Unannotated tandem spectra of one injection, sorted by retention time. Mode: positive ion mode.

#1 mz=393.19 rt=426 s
81.070 20
105.070 21
107.086 23
109.065 23
121.101 21
123.081 20
133.101 26
145.102 21
157.101 24
171.117 22
173.096 20
183.117 20
238.108 46
241.123 31
255.139 27
269.153 25
283.134 22
297.149 31
315.160 43
329.176 27
333.171 21
343.154 22
347.188 23
357.169 23
361.164 22
375.142 20
375.181 39
393.191 100

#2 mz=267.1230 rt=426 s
121.028 1
147.044 3
187.076 6
189.091 2
203.107 34
205.123 18
207.102 26
221.118 1
225.112 10
231.102 1
233.081 1
249.112 100
267.123 81

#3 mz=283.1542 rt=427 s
83.049 1
93.070 2
95.086 1
107.086 2
111.044 4
111.081 2
115.039 2
119.086 1
121.101 3
123.081 2
139.039 1
139.112 5
145.102 2
149.096 2
159.117 2
167.071 11
167.107 19
177.092 1
177.128 1
187.112 1
191.107 2
195.066 6
205.123 3
223.133 100
233.118 2
251.128 64
265.144 2
283.154 6

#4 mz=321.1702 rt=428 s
95.049 17
95.086 31
107.086 18
109.065 17
119.086 20
133.102 19
145.102 19
147.117 16
157.102 22
159.117 21
169.102 18
171.117 20
173.097 22
173.132 22
175.113 16
187.112 20
201.091 20
201.128 24
215.108 19
215.144 23
229.123 21
243.139 40
257.154 33
261.149 36
275.165 29
285.149 26
303.159 74
321.169 100

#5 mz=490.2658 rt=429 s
87.044 9
89.060 2
91.054 2
93.070 3
107.086 4
117.055 100
119.086 2
121.065 7
121.102 2
123.081 2
131.071 2
135.081 7
147.081 2
149.096 3
161.081 9
163.076 35
165.092 3
175.097 2
181.087 2
207.102 20
209.118 2
225.113 2
251.128 6
295.155 4
339.181 3
447.350 2
455.203 3
473.240 9

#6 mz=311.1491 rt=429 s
89.024 5
93.070 4
95.086 4
105.070 4
107.086 5
119.086 5
121.101 4
133.101 5
145.101 5
159.081 5
159.117 4
173.096 6
187.076 6
187.112 5
191.107 4
203.107 29
205.123 55
207.102 27
219.102 6
233.118 7
249.113 100
251.126 4
261.113 4
269.139 10
279.123 5
293.139 12
294.184 4
311.149 33

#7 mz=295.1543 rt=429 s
93.070 33
105.070 32
107.086 45
109.065 27
119.086 41
121.101 27
123.081 34
133.101 44
137.096 51
145.101 39
157.102 33
159.117 31
161.096 38
165.091 29
171.117 31
175.076 29
175.112 40
189.091 32
189.128 40
203.107 44
217.087 28
217.123 58
231.139 44
235.133 45
249.148 55
259.134 31
277.144 53
295.154 100

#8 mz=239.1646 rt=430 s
93.070 6
95.086 8
97.065 10
101.060 12
105.034 7
105.070 8
107.086 5
109.065 6
119.086 12
121.101 28
123.081 100
133.101 9
137.096 9
147.081 6
153.091 7
161.096 8
161.133 7
163.076 8
163.112 11
165.091 21
179.107 13
181.123 9
193.159 18
203.144 6
207.102 16
221.119 7
221.154 21
239.165 15

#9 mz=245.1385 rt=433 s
81.070 1
83.049 25
85.029 4
85.065 1
93.070 1
95.086 7
101.060 47
105.070 1
107.086 2
111.044 100
123.081 4
125.096 2
129.055 53
135.081 1
141.091 4
147.065 15
151.076 1
153.091 5
157.101 1
169.086 18
171.117 1
181.086 2
185.097 1
185.133 1
187.097 29
199.097 1
227.127 4
245.139 69

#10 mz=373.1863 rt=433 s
83.049 14
85.029 3
95.086 4
101.060 25
105.070 1
111.044 67
123.081 3
129.055 31
141.091 3
147.065 8
169.086 17
187.097 100
227.128 11
245.139 4
373.187 26

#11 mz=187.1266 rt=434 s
83.086 21
88.022 100
105.048 4
142.069 5
187.127 49

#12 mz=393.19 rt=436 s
95.086 25
107.086 33
109.065 28
119.086 28
123.081 25
143.086 27
145.101 39
157.101 28
159.117 32
171.117 30
203.107 31
213.128 35
255.138 36
269.154 37
283.133 28
293.015 45
297.149 41
301.144 28
311.165 25
315.160 48
329.175 50
333.171 31
343.155 29
347.187 28
357.171 37
361.164 35
375.182 58
393.192 100

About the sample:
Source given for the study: environmental samples
Acquired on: Q Exactive
Preparation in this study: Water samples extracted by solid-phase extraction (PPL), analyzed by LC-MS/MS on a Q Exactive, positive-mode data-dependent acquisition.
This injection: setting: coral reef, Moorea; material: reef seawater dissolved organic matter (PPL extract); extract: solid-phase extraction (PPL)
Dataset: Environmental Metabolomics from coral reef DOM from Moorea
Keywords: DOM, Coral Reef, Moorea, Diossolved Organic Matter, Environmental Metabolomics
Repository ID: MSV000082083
